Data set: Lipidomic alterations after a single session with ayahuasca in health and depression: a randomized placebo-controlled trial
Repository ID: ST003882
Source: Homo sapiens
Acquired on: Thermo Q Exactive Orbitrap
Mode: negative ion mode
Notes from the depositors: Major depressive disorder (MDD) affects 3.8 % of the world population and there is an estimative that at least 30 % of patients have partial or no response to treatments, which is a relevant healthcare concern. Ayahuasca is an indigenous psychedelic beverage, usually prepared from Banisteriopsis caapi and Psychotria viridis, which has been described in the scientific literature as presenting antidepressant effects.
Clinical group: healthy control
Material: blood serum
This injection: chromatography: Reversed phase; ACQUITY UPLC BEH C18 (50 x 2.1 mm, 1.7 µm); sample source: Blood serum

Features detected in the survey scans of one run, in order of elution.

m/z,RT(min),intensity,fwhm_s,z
313.2747,11.75,2.0e5,6,-
385.2595,11.77,3.2e5,71,-
509.3534,11.77,3.2e5,58,-
459.2239,11.77,3.1e5,4,-
543.2827,11.77,2.3e5,14,-
478.2291,11.77,2.3e5,8,-
433.2082,11.78,4.5e5,86,-
385.2231,11.78,3.5e5,29,-
198.1135,11.79,3.1e5,32,-
431.2649,11.79,2.6e5,18,-
485.3090,11.79,2.3e5,15,-
432.9506,11.79,2.2e5,9,-
377.1819,11.80,3.4e5,11,-
255.0875,11.80,2.5e5,11,-
843.8884,11.80,2.2e5,4,-
399.2751,11.80,2.1e5,15,-
385.1872,11.81,4.1e5,67,-
401.1814,11.81,3.4e5,108,-
269.1395,11.81,3.1e5,29,-
519.1490,11.81,3.0e5,24,-
517.2646,11.81,2.5e5,25,-
231.1237,11.81,2.5e5,10,-
149.0607,11.81,2.4e5,7,-
287.1501,11.82,4.6e5,53,-
375.2387,11.82,4.0e5,98,-
125.9948,11.82,3.3e5,24,-
359.2438,11.82,3.3e5,29,-
355.2124,11.82,2.4e5,4,-
225.1494,11.82,2.2e5,10,-
353.1733,11.82,2.2e5,10,-
139.0764,11.84,3.0e5,114,-
325.1421,11.84,2.4e5,11,-
267.1238,11.84,2.3e5,6,-
353.2695,11.84,1.9e5,5,-
373.2230,11.85,4.3e5,71,-
387.1661,11.85,3.5e5,60,-
471.2595,11.85,2.9e5,42,-
110.9757,11.85,2.6e5,23,-
424.3876,11.85,2.3e5,11,-
464.0157,11.85,2.2e5,13,-
301.0107,11.85,2.1e5,10,-
137.0607,11.86,3.1e5,26,-
299.2228,11.86,2.8e5,56,-
397.2239,11.86,2.6e5,12,-
439.3793,11.86,2.6e5,5,-
423.4207,11.86,2.5e5,14,-
479.3225,11.86,2.4e5,14,-
459.3271,11.87,4.2e5,53,-
345.1918,11.87,3.9e5,72,-
473.2387,11.87,3.4e5,59,-
401.2542,11.87,2.8e5,74,-
438.1976,11.87,2.5e5,4,-
508.2395,11.87,2.3e5,14,-
413.2907,11.87,2.2e5,14,-
529.3014,11.87,2.1e5,7,-
450.1979,11.89,3.4e5,18,-
501.3066,11.89,2.6e5,18,-
209.0671,11.89,2.6e5,5,-
131.0713,11.89,2.5e5,17,-
400.9981,11.89,2.5e5,19,-
355.1759,11.89,2.5e5,20,-
315.2539,11.89,2.4e5,16,-
187.0098,11.89,2.4e5,9,-
451.4519,11.89,2.2e5,9,-
499.2915,11.89,2.0e5,6,-
365.2361,11.89,2.0e5,3,-
415.2701,11.89,2.0e5,4,-
227.1290,11.90,4.2e5,106,-
197.9631,11.90,3.3e5,58,-
461.2757,11.90,3.1e5,73,-
517.3010,11.90,2.9e5,19,-
494.2242,11.90,2.9e5,14,-
311.1500,11.90,2.8e5,15,-
297.1345,11.90,2.6e5,21,-
353.3060,11.90,2.6e5,53,-
475.2907,11.90,2.4e5,39,-
471.2222,11.90,1.9e5,5,-
215.1652,11.91,3.9e5,73,-
313.1295,11.91,3.6e5,126,-
343.1398,11.91,3.0e5,13,-
377.9667,11.91,2.9e5,17,-
135.0451,11.91,2.3e5,29,-
533.2960,11.91,2.2e5,7,-
159.1026,11.91,2.2e5,3,-
549.5249,11.92,3.4e5,47,-
409.3321,11.92,2.8e5,63,-
381.1320,11.92,2.2e5,8,-
670.5739,11.93,3.5e5,47,-
329.2333,11.93,3.4e5,89,-
311.2228,11.93,3.3e5,81,-
255.0877,11.93,2.9e5,5,-
127.0400,11.93,2.8e5,42,-
467.3739,11.93,2.6e5,40,-
281.1745,11.93,2.3e5,19,-
214.1894,11.93,2.1e5,4,-
129.0306,11.93,1.9e5,6,-
303.1449,11.95,4.6e5,59,-
418.2151,11.95,2.3e5,5,-
341.2062,11.95,2.2e5,6,-
455.2650,11.95,1.9e5,9,-
503.2862,11.96,3.5e5,80,-
377.2181,11.96,3.2e5,54,-
227.0536,11.96,2.8e5,31,-
491.2487,11.96,2.7e5,17,-
427.2338,11.96,2.5e5,10,-
337.2052,11.96,2.2e5,6,-
301.1294,11.97,4.5e5,115,-
241.1808,11.97,4.0e5,95,-
399.2387,11.97,3.6e5,81,-
431.1916,11.97,2.9e5,25,-
173.0042,11.97,2.5e5,8,-
187.0611,11.97,2.3e5,14,-
355.2126,11.97,2.3e5,8,-
385.2959,11.97,2.2e5,7,-
294.1792,11.98,4.0e5,81,-
399.2027,11.98,3.7e5,95,-
453.3949,11.98,3.6e5,73,-
206.9944,11.98,3.3e5,94,-
371.2801,11.98,3.1e5,22,-
231.0873,11.98,2.9e5,48,-
291.1450,11.98,2.7e5,11,-
392.1562,11.98,2.7e5,27,-
433.2805,11.98,2.4e5,14,-
194.9885,11.98,2.1e5,6,-
323.2206,11.99,3.5e5,73,-
523.2559,11.99,2.9e5,16,-
383.3166,11.99,2.8e5,43,-
281.1397,11.99,2.7e5,7,-
125.0971,11.99,2.6e5,93,-
489.1912,11.99,2.6e5,11,-
413.3270,11.99,2.6e5,7,-
197.0818,11.99,2.4e5,13,-
353.0135,11.99,2.2e5,9,-
168.0302,11.99,2.1e5,4,-
145.0870,11.99,2.1e5,10,-
233.1031,11.99,2.0e5,4,-
473.2759,12.01,4.3e5,14,-
417.2494,12.01,4.0e5,68,-
394.1733,12.01,3.8e5,89,-
213.0154,12.01,3.6e5,104,-
343.2123,12.01,3.5e5,57,-
257.1760,12.01,3.4e5,102,-
487.2546,12.01,3.1e5,78,-
317.1241,12.01,2.5e5,9,-
211.0976,12.01,2.4e5,26,-
287.2228,12.01,2.1e5,6,-
394.2705,12.01,2.0e5,20,-
149.0607,12.01,1.9e5,7,-
192.1394,12.02,4.0e5,66,-
489.2705,12.02,3.9e5,76,-
311.2592,12.02,3.8e5,76,-
383.2803,12.02,3.7e5,84,-
247.1186,12.02,2.5e5,12,-
413.2543,12.02,2.4e5,12,-
245.1758,12.02,2.2e5,12,-
195.1027,12.02,2.2e5,26,-
159.1025,12.02,2.2e5,6,-
361.1503,12.02,2.2e5,10,-
214.1894,12.02,2.1e5,5,-
279.1005,12.02,1.8e5,9,-
591.5718,12.02,1.8e5,7,-
270.2521,12.03,4.3e5,90,-
178.1237,12.03,3.9e5,97,-
296.0654,12.03,3.3e5,65,-
267.2329,12.03,2.5e5,10,-
515.3222,12.03,2.2e5,16,-
151.0764,12.03,2.1e5,8,-
329.1971,12.03,2.0e5,11,-
429.2856,12.03,1.9e5,4,-
371.2075,12.04,4.5e5,80,-
187.1339,12.04,4.0e5,55,-
245.1393,12.04,3.6e5,86,-
341.1605,12.04,3.1e5,37,-
243.1964,12.04,2.6e5,29,-
325.1420,12.04,2.5e5,8,-
203.9826,12.04,2.3e5,14,-
111.0451,12.04,2.1e5,13,-
305.1758,12.05,3.9e5,98,-
371.2438,12.05,2.7e5,17,-
360.0167,12.05,2.6e5,22,-
385.2233,12.05,2.6e5,4,-
391.2337,12.05,2.4e5,8,-
367.2852,12.06,4.2e5,55,-
517.3012,12.06,3.4e5,28,-
419.2650,12.06,3.4e5,84,-
459.2236,12.06,3.2e5,28,-
141.0112,12.06,3.0e5,26,-
327.2177,12.06,2.9e5,104,-
461.3124,12.06,2.4e5,7,-
415.2701,12.06,2.2e5,9,-
355.2853,12.08,3.5e5,50,-
256.2001,12.08,3.1e5,78,-
165.0668,12.08,3.0e5,15,-
359.2439,12.08,2.6e5,40,-
150.0018,12.08,2.6e5,9,-
323.1264,12.08,2.5e5,8,-
509.4210,12.08,2.4e5,6,-
424.3877,12.08,2.0e5,4,-
443.0452,12.08,1.8e5,9,-
361.2233,12.09,4.5e5,58,-
